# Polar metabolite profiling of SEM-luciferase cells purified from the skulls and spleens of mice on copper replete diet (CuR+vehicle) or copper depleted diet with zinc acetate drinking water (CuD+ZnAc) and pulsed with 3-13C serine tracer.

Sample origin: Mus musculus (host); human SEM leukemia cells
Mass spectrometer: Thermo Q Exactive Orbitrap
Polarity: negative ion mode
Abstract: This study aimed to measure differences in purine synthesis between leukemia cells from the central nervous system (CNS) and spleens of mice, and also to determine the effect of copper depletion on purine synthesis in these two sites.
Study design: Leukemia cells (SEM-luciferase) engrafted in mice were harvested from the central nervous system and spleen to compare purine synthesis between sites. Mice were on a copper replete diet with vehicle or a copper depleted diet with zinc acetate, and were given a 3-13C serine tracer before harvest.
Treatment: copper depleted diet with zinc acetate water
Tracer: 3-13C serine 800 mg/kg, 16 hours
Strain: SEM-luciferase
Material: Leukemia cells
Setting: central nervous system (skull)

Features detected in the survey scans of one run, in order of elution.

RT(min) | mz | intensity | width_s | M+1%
8.58 | 344.007 | 3.0e6 | 16 | -
8.58 | 665.120 | 2.7e6 | 8 | -
8.58 | 438.069 | 1.2e6 | 7 | -
8.60 | 505.064 | 4.0e6 | 9 | -
8.60 | 710.160 | 1.9e6 | 9 | -
8.60 | 345.065 | 1.1e6 | 7 | -
8.62 | 229.977 | 2.1e6 | 9 | -
8.62 | 732.140 | 1.7e6 | 10 | -
8.64 | 690.175 | 4.5e6 | 10 | -
8.64 | 145.999 | 3.0e6 | 6 | -
8.64 | 652.119 | 2.0e6 | 9 | -
8.64 | 490.089 | 1.8e6 | 13 | -
8.66 | 309.020 | 4.5e6 | 14 | -
8.66 | 672.154 | 4.4e6 | 10 | 53
8.66 | 397.000 | 3.9e6 | 13 | -
8.66 | 152.060 | 2.9e6 | 10 | -
8.66 | 848.189 | 2.2e6 | 11 | -
8.66 | 140.983 | 9.1e5 | 14 | -
8.66 | 114.028 | 8.0e5 | 10 | -
8.68 | 305.053 | 3.6e6 | 17 | -
8.68 | 573.033 | 2.5e6 | 10 | -
8.68 | 855.223 | 1.3e6 | 9 | -
8.68 | 275.042 | 1.1e6 | 14 | -
8.68 | 326.189 | 1.1e6 | 108 | -
8.70 | 496.120 | 4.0e6 | 11 | 29
8.70 | 321.048 | 2.6e6 | 19 | -
8.70 | 80.965 | 2.4e6 | 16 | -
8.70 | 257.092 | 1.8e6 | 9 | -
8.70 | 320.063 | 1.0e6 | 11 | -
8.70 | 273.093 | 9.6e5 | 13 | -
8.70 | 123.902 | 8.7e5 | 22 | -
8.70 | 527.127 | 7.3e5 | 10 | -
8.72 | 322.079 | 3.8e6 | 14 | -
8.72 | 168.028 | 3.6e6 | 18 | -
8.72 | 146.095 | 2.4e6 | 9 | -
8.72 | 307.075 | 2.3e6 | 15 | -
8.72 | 409.100 | 2.0e6 | 27 | -
8.72 | 242.080 | 1.8e6 | 18 | -
8.72 | 476.167 | 1.5e6 | 9 | -
8.72 | 643.175 | 1.4e6 | 8 | -
8.72 | 461.076 | 1.3e6 | 16 | -
8.72 | 316.055 | 1.1e6 | 6 | -
8.72 | 704.146 | 8.0e5 | 9 | -
8.72 | 338.074 | 7.3e5 | 10 | -
8.72 | 382.102 | 6.2e5 | 8 | -
8.74 | 157.015 | 4.5e6 | 40 | -
8.74 | 659.234 | 2.3e6 | 8 | -
8.74 | 228.065 | 1.5e6 | 16 | -
8.74 | 161.010 | 1.1e6 | 22 | -
8.74 | 245.031 | 1.1e6 | 21 | -
8.74 | 220.033 | 1.0e6 | 13 | -
8.74 | 351.095 | 8.2e5 | 16 | -
8.74 | 900.261 | 8.0e5 | 9 | -
8.74 | 364.993 | 5.6e5 | 18 | -
8.76 | 397.116 | 4.6e6 | 9 | 13
8.76 | 218.036 | 4.3e6 | 14 | -
8.76 | 78.959 | 2.9e6 | 10 | -
8.76 | 185.970 | 2.2e6 | 18 | -
8.76 | 265.057 | 1.3e6 | 15 | -
8.76 | 359.095 | 1.2e6 | 11 | -
8.76 | 426.940 | 1.2e6 | 14 | -
8.76 | 756.218 | 1.2e6 | 9 | -
8.76 | 550.119 | 9.8e5 | 22 | -
8.76 | 226.997 | 8.9e5 | 21 | -
8.76 | 383.085 | 7.3e5 | 9 | -
8.76 | 187.025 | 5.3e5 | 10 | -
8.76 | 102.020 | 4.8e5 | 7 | -
8.77 | 175.038 | 2.1e6 | 17 | -
8.77 | 146.055 | 2.1e6 | 15 | -
8.77 | 122.986 | 1.9e6 | 17 | -
8.77 | 225.065 | 1.8e6 | 11 | -
8.77 | 280.037 | 1.4e6 | 16 | -
8.77 | 412.065 | 1.3e6 | 18 | -
8.77 | 201.022 | 1.0e6 | 18 | -
8.77 | 546.129 | 9.5e5 | 11 | -
8.77 | 691.178 | 9.4e5 | 8 | -
8.77 | 293.052 | 6.0e5 | 18 | -
8.79 | 401.017 | 3.9e6 | 15 | -
8.79 | 749.185 | 1.5e6 | 8 | -
8.79 | 229.959 | 1.5e6 | 19 | -
8.79 | 119.035 | 1.3e6 | 25 | -
8.79 | 528.110 | 1.3e6 | 9 | -
8.79 | 116.072 | 1.2e6 | 18 | -
8.81 | 267.073 | 2.3e6 | 14 | -
8.81 | 98.967 | 1.8e6 | 72 | -
8.81 | 197.977 | 1.6e6 | 16 | -
8.81 | 226.019 | 1.5e6 | 14 | -
8.81 | 279.000 | 9.8e5 | 19 | -
8.81 | 161.065 | 9.0e5 | 14 | -
8.81 | 195.007 | 7.6e5 | 8 | -
8.81 | 259.978 | 7.1e5 | 62 | -
8.81 | 151.527 | 4.3e5 | 8 | -
8.83 | 315.097 | 1.8e6 | 11 | -
8.83 | 130.051 | 1.5e6 | 14 | -
8.83 | 350.074 | 1.4e6 | 11 | -
8.83 | 154.063 | 1.1e6 | 33 | -
8.83 | 278.048 | 9.3e5 | 11 | -
8.83 | 533.188 | 6.8e5 | 11 | -
8.83 | 152.997 | 4.3e5 | 7 | -
8.85 | 159.030 | 2.0e6 | 48 | -
8.85 | 213.018 | 1.3e6 | 17 | -
8.85 | 297.154 | 1.2e6 | 95 | -
8.85 | 301.067 | 1.1e6 | 14 | -
8.85 | 817.120 | 7.1e5 | 14 | -
8.85 | 340.205 | 7.0e5 | 19 | -
8.85 | 91.717 | 5.9e5 | 19 | -
8.87 | 137.041 | 3.5e6 | 13 | -
8.87 | 491.130 | 2.6e6 | 11 | -
8.87 | 80.965 | 2.1e6 | 5 | -
8.87 | 718.116 | 2.1e6 | 14 | 29
8.87 | 152.012 | 1.8e6 | 25 | -
8.87 | 308.063 | 1.7e6 | 9 | -
8.87 | 227.962 | 1.3e6 | 23 | -
8.87 | 125.007 | 8.8e5 | 9 | -
8.87 | 189.004 | 7.0e5 | 11 | -
8.87 | 397.131 | 5.4e5 | 9 | -
8.87 | 144.997 | 5.3e5 | 9 | -
8.87 | 337.043 | 4.3e5 | 9 | -
8.89 | 168.013 | 4.5e6 | 317 | -
8.89 | 862.160 | 3.1e6 | 13 | -
8.89 | 628.074 | 2.7e6 | 13 | 38
8.89 | 393.050 | 2.0e6 | 40 | -
8.89 | 330.045 | 1.9e6 | 9 | -
8.89 | 357.156 | 1.7e6 | 15 | -
8.89 | 306.051 | 1.4e6 | 16 | -
8.89 | 343.093 | 1.2e6 | 13 | -
8.89 | 205.529 | 1.0e6 | 15 | -
8.89 | 154.013 | 9.5e5 | 23 | -
8.89 | 112.052 | 8.8e5 | 55 | -
8.89 | 811.141 | 6.5e5 | 9 | -
8.91 | 153.990 | 2.1e6 | 11 | -
8.91 | 260.072 | 1.7e6 | 13 | -
8.91 | 114.020 | 1.5e6 | 14 | -
8.91 | 835.139 | 1.4e6 | 13 | -
8.91 | 342.558 | 1.1e6 | 14 | -
8.91 | 108.004 | 8.1e5 | 10 | -
8.91 | 869.193 | 7.1e5 | 15 | -
8.91 | 289.030 | 7.0e5 | 48 | -
8.91 | 175.048 | 6.3e5 | 8 | -
8.93 | 142.051 | 1.1e6 | 35 | -
8.93 | 200.986 | 8.0e5 | 38 | -
8.93 | 335.064 | 7.8e5 | 15 | -
8.93 | 706.140 | 6.1e5 | 8 | -
8.93 | 482.083 | 4.1e5 | 9 | -
8.95 | 226.084 | 2.8e6 | 14 | -
8.95 | 154.004 | 2.8e6 | 15 | -
8.95 | 154.003 | 2.3e6 | 10 | -
8.95 | 138.986 | 1.8e6 | 116 | -
8.95 | 453.090 | 1.4e6 | 10 | -
8.95 | 197.996 | 1.2e6 | 16 | -
8.95 | 154.994 | 1.1e6 | 13 | -
8.95 | 350.976 | 9.9e5 | 17 | -
8.95 | 203.050 | 9.8e5 | 16 | -
8.95 | 153.067 | 9.7e5 | 15 | -
8.95 | 214.084 | 8.2e5 | 14 | -
8.95 | 252.525 | 8.2e5 | 9 | -
8.95 | 125.007 | 7.9e5 | 7 | -
8.95 | 183.971 | 7.6e5 | 19 | -
8.95 | 154.049 | 6.9e5 | 13 | -
8.95 | 153.947 | 6.7e5 | 10 | -
8.95 | 76.238 | 5.8e5 | 10 | -
8.95 | 270.074 | 5.6e5 | 11 | -
8.95 | 253.003 | 4.9e5 | 13 | -
8.95 | 376.084 | 4.5e5 | 10 | -
8.95 | 630.070 | 4.3e5 | 7 | -
8.95 | 83.025 | 3.8e5 | 21 | -
8.97 | 426.956 | 4.0e6 | 22 | 18
8.97 | 197.057 | 3.3e6 | 13 | 17
8.97 | 530.106 | 1.9e6 | 21 | -
8.97 | 286.051 | 1.7e6 | 15 | -
8.97 | 689.127 | 1.3e6 | 6 | -
8.97 | 261.062 | 1.1e6 | 24 | -
8.97 | 105.997 | 1.0e6 | 13 | -
8.97 | 804.117 | 9.8e5 | 10 | -
8.97 | 125.766 | 7.0e5 | 10 | -
8.97 | 459.067 | 6.8e5 | 16 | -
8.97 | 345.001 | 6.1e5 | 14 | -
8.97 | 76.237 | 5.1e5 | 11 | -
8.97 | 326.044 | 4.2e5 | 11 | -
8.98 | 197.980 | 1.9e6 | 10 | -
8.98 | 160.008 | 1.2e6 | 13 | -
8.98 | 295.886 | 1.1e6 | 40 | -
8.98 | 258.986 | 1.1e6 | 71 | -
8.98 | 179.047 | 1.0e6 | 14 | -
8.98 | 121.041 | 9.6e5 | 31 | -
8.98 | 307.990 | 7.4e5 | 33 | -
8.98 | 254.079 | 6.6e5 | 14 | -
8.98 | 116.983 | 6.5e5 | 17 | -
8.98 | 76.017 | 5.6e5 | 13 | -
8.98 | 901.193 | 5.0e5 | 13 | -
8.98 | 171.030 | 4.8e5 | 27 | -
8.98 | 173.046 | 4.6e5 | 24 | -
8.98 | 157.062 | 4.3e5 | 5 | -
9.00 | 503.086 | 3.3e6 | 11 | -
9.00 | 78.959 | 3.3e6 | 17 | -
9.00 | 396.962 | 3.2e6 | 68 | 22
9.00 | 218.031 | 2.5e6 | 41 | -
9.00 | 197.978 | 1.7e6 | 23 | -
9.00 | 386.066 | 1.5e6 | 21 | -
9.00 | 142.981 | 1.4e6 | 35 | -
9.00 | 697.056 | 1.1e6 | 13 | -
9.00 | 392.053 | 1.0e6 | 5 | -
9.00 | 508.056 | 8.9e5 | 18 | -
9.00 | 205.036 | 7.2e5 | 17 | -
9.00 | 135.045 | 7.1e5 | 42 | -
9.00 | 152.996 | 6.5e5 | 11 | -
9.00 | 98.490 | 5.9e5 | 14 | -
9.00 | 859.063 | 5.1e5 | 8 | -
9.00 | 75.010 | 4.3e5 | 10 | -
9.00 | 86.025 | 4.3e5 | 88 | -
9.00 | 164.072 | 3.9e5 | 37 | -
9.02 | 354.074 | 3.7e6 | 11 | 21
9.02 | 153.991 | 2.8e6 | 10 | -
9.02 | 110.991 | 2.5e6 | 60 | -
9.02 | 252.022 | 2.3e6 | 14 | -
9.02 | 354.002 | 1.2e6 | 14 | -
9.02 | 526.087 | 1.0e6 | 8 | -
9.02 | 369.022 | 1.0e6 | 10 | -
9.02 | 336.328 | 9.9e5 | 81 | -
9.02 | 472.064 | 8.7e5 | 6 | -
9.02 | 857.065 | 7.9e5 | 9 | -
9.02 | 296.022 | 7.4e5 | 14 | -
9.02 | 346.103 | 7.0e5 | 10 | -
9.02 | 185.987 | 6.4e5 | 37 | -
9.02 | 558.067 | 5.5e5 | 10 | -
9.02 | 259.046 | 5.5e5 | 8 | -
9.02 | 76.012 | 4.1e5 | 13 | -
9.04 | 177.993 | 1.9e6 | 11 | -
9.04 | 858.142 | 1.8e6 | 11 | -
9.04 | 197.996 | 1.4e6 | 18 | -
9.04 | 340.043 | 9.3e5 | 7 | -
9.04 | 318.061 | 8.9e5 | 10 | -
9.04 | 137.941 | 6.4e5 | 41 | -
9.04 | 260.024 | 5.6e5 | 10 | -
9.04 | 355.089 | 5.4e5 | 18 | -
9.04 | 97.041 | 5.1e5 | 13 | -
9.04 | 189.041 | 3.9e5 | 21 | -
9.06 | 176.994 | 2.8e6 | 11 | 23
9.06 | 334.127 | 1.4e6 | 13 | -
9.06 | 566.981 | 1.2e6 | 14 | -
9.06 | 174.965 | 7.5e5 | 6 | -
9.06 | 256.237 | 6.0e5 | 54 | -
9.06 | 229.987 | 5.2e5 | 34 | -
9.06 | 207.031 | 4.0e5 | 7 | -
9.08 | 446.035 | 2.0e6 | 14 | 25
9.08 | 546.101 | 8.8e5 | 11 | -
9.08 | 365.003 | 8.8e5 | 10 | -
9.08 | 307.116 | 4.9e5 | 10 | -
9.08 | 477.070 | 4.6e5 | 18 | -
9.08 | 393.069 | 4.2e5 | 9 | -
9.08 | 289.021 | 3.1e5 | 8 | -
9.08 | 137.036 | 2.8e5 | 10 | -
9.10 | 80.965 | 2.5e6 | 37 | -
9.10 | 192.989 | 1.9e6 | 10 | -
9.10 | 162.041 | 7.0e5 | 9 | -
9.10 | 634.157 | 5.4e5 | 16 | -
9.10 | 248.984 | 5.2e5 | 7 | -
9.10 | 495.082 | 5.0e5 | 27 | -
9.10 | 231.956 | 5.0e5 | 14 | -
9.10 | 248.078 | 3.5e5 | 8 | -
9.10 | 467.087 | 3.2e5 | 11 | -
9.12 | 229.012 | 1.4e6 | 14 | -
9.12 | 249.062 | 1.1e6 | 21 | -
9.12 | 144.031 | 6.2e5 | 24 | -
9.12 | 385.017 | 5.6e5 | 10 | -
9.12 | 166.055 | 4.9e5 | 26 | -
9.12 | 423.080 | 3.7e5 | 5 | -
9.14 | 509.070 | 8.2e5 | 7 | -
9.14 | 145.051 | 5.8e5 | 55 | -
9.14 | 319.032 | 4.9e5 | 16 | -
9.14 | 169.015 | 4.8e5 | 29 | -
9.14 | 511.076 | 4.1e5 | 18 | -
9.14 | 394.053 | 3.7e5 | 10 | -
9.14 | 311.063 | 3.2e5 | 14 | -
9.14 | 418.046 | 2.6e5 | 9 | -
9.16 | 659.117 | 1.5e6 | 9 | -
9.16 | 513.089 | 6.6e5 | 13 | -
9.16 | 827.095 | 6.0e5 | 14 | -
9.18 | 495.044 | 2.1e6 | 13 | 15
9.18 | 135.945 | 1.2e6 | 173 | -
9.18 | 122.025 | 4.7e5 | 29 | -
9.18 | 387.068 | 3.0e5 | 10 | -
9.18 | 359.063 | 2.6e5 | 8 | -
9.19 | 598.038 | 2.9e6 | 10 | 19
9.19 | 381.045 | 2.9e6 | 18 | -
9.19 | 930.089 | 1.6e6 | 10 | 52
9.19 | 523.078 | 1.4e6 | 14 | -
9.19 | 663.136 | 1.1e6 | 11 | -
9.19 | 127.999 | 1.1e6 | 38 | -
9.19 | 172.998 | 9.9e5 | 16 | -
9.19 | 259.023 | 9.5e5 | 9 | -
9.19 | 268.087 | 6.7e5 | 7 | -
9.19 | 236.078 | 5.1e5 | 11 | -
9.19 | 149.046 | 4.7e5 | 23 | -
9.19 | 525.076 | 4.6e5 | 7 | -
9.19 | 130.015 | 2.6e5 | 13 | -
9.21 | 348.002 | 3.9e6 | 15 | -
9.21 | 173.497 | 1.6e6 | 14 | -
9.21 | 602.056 | 6.3e5 | 14 | -
9.21 | 125.047 | 5.7e5 | 15 | -
9.21 | 670.169 | 4.3e5 | 11 | -
9.23 | 265.057 | 2.3e6 | 14 | -
9.23 | 499.062 | 2.0e6 | 13 | 18
9.23 | 764.091 | 1.2e6 | 13 | 40
9.23 | 345.012 | 8.4e5 | 15 | -
9.23 | 219.052 | 5.8e5 | 17 | -
9.23 | 547.122 | 5.3e5 | 15 | -
9.23 | 506.096 | 4.8e5 | 9 | -
9.23 | 661.095 | 4.5e5 | 7 | -
9.23 | 463.979 | 4.1e5 | 16 | -
9.23 | 775.037 | 3.7e5 | 7 | -
9.25 | 448.006 | 3.1e6 | 15 | 17
9.25 | 914.136 | 2.0e6 | 9 | 37
9.25 | 679.132 | 2.0e6 | 15 | 30
9.25 | 609.089 | 1.8e6 | 18 | 28
9.25 | 212.508 | 1.6e6 | 15 | -
9.25 | 207.052 | 7.3e5 | 37 | -
9.25 | 856.095 | 6.2e5 | 11 | -
9.25 | 772.045 | 5.0e5 | 8 | -
9.25 | 785.126 | 4.7e5 | 16 | -
9.25 | 106.508 | 4.6e5 | 11 | -
9.25 | 129.014 | 4.6e5 | 13 | -
9.25 | 153.020 | 3.7e5 | 69 | -
9.25 | 624.040 | 3.6e5 | 13 | -
9.25 | 389.035 | 3.5e5 | 14 | -
9.25 | 276.988 | 3.4e5 | 24 | -
9.25 | 377.018 | 3.3e5 | 22 | -
9.25 | 225.041 | 3.1e5 | 18 | -
9.25 | 131.046 | 2.8e5 | 9 | -
9.27 | 347.005 | 1.6e6 | 14 | -
9.27 | 529.084 | 1.3e6 | 16 | -
9.27 | 280.024 | 1.2e6 | 13 | -
9.27 | 647.068 | 1.1e6 | 10 | -
9.27 | 78.958 | 1.1e6 | 13 | -
9.27 | 158.926 | 8.6e5 | 14 | -
9.27 | 658.044 | 5.8e5 | 15 | -
9.27 | 547.094 | 4.7e5 | 13 | -
9.27 | 115.040 | 4.0e5 | 41 | -
9.27 | 138.981 | 2.8e5 | 13 | -
9.29 | 88.041 | 3.9e6 | 18 | -
9.29 | 111.020 | 1.9e6 | 10 | -
9.29 | 186.953 | 1.1e6 | 17 | -
9.29 | 811.141 | 4.7e5 | 13 | -
9.29 | 198.005 | 4.1e5 | 10 | -
9.29 | 773.090 | 4.0e5 | 9 | -
9.29 | 187.025 | 3.1e5 | 13 | -
9.29 | 240.052 | 3.0e5 | 25 | -
9.29 | 430.033 | 3.0e5 | 13 | -
9.29 | 94.785 | 2.9e5 | 9 | -
9.29 | 94.787 | 2.7e5 | 6 | -
9.29 | 113.013 | 2.4e5 | 15 | -
9.31 | 697.143 | 1.1e6 | 15 | -
9.31 | 426.048 | 9.9e5 | 14 | -
9.31 | 210.029 | 9.6e5 | 10 | -
9.31 | 129.024 | 8.7e5 | 19 | -
9.31 | 801.120 | 7.9e5 | 15 | -
9.31 | 201.018 | 7.1e5 | 15 | -
9.31 | 875.039 | 6.8e5 | 9 | -
9.31 | 740.078 | 5.3e5 | 10 | -
9.31 | 391.089 | 4.9e5 | 14 | -
9.31 | 167.989 | 4.5e5 | 10 | -
9.31 | 637.061 | 4.3e5 | 8 | -
9.31 | 381.033 | 3.5e5 | 14 | -
9.31 | 423.080 | 3.4e5 | 7 | -
9.31 | 200.021 | 3.0e5 | 18 | -
9.33 | 533.067 | 4.1e6 | 13 | 27
9.33 | 73.030 | 2.0e6 | 17 | -
9.33 | 640.035 | 1.7e6 | 13 | -
9.33 | 147.036 | 9.7e5 | 24 | -
9.33 | 312.173 | 8.7e5 | 54 | -
9.33 | 100.986 | 5.5e5 | 34 | -
9.33 | 208.047 | 5.4e5 | 28 | -
9.33 | 284.268 | 4.7e5 | 52 | -
9.33 | 178.993 | 4.5e5 | 31 | -
9.33 | 294.050 | 4.5e5 | 7 | -
9.33 | 147.078 | 4.4e5 | 13 | -
9.33 | 118.999 | 3.9e5 | 16 | -
9.33 | 124.041 | 3.5e5 | 29 | -
9.33 | 461.076 | 2.8e5 | 8 | -
9.35 | 258.039 | 3.1e6 | 13 | -
9.35 | 365.055 | 2.3e6 | 10 | -
9.35 | 374.087 | 1.4e6 | 16 | -
9.35 | 190.036 | 1.1e6 | 53 | -
9.35 | 346.048 | 7.5e5 | 14 | -
9.35 | 361.040 | 6.8e5 | 18 | 38
9.35 | 164.057 | 6.8e5 | 28 | -
9.35 | 130.088 | 6.4e5 | 28 | -
9.35 | 139.994 | 6.3e5 | 56 | -
9.35 | 392.098 | 5.4e5 | 19 | -
9.35 | 538.084 | 5.3e5 | 15 | -
9.35 | 629.063 | 4.4e5 | 10 | -
9.35 | 227.202 | 3.9e5 | 55 | -
9.35 | 190.949 | 3.8e5 | 14 | -
9.35 | 275.014 | 3.7e5 | 45 | -
9.35 | 406.994 | 3.6e5 | 6 | -
9.35 | 187.098 | 3.5e5 | 11 | -
9.37 | 83.014 | 4.4e6 | 24 | -
9.37 | 89.025 | 4.4e6 | 42 | -
9.37 | 426.057 | 3.9e6 | 15 | -
9.37 | 114.056 | 2.1e6 | 169 | -
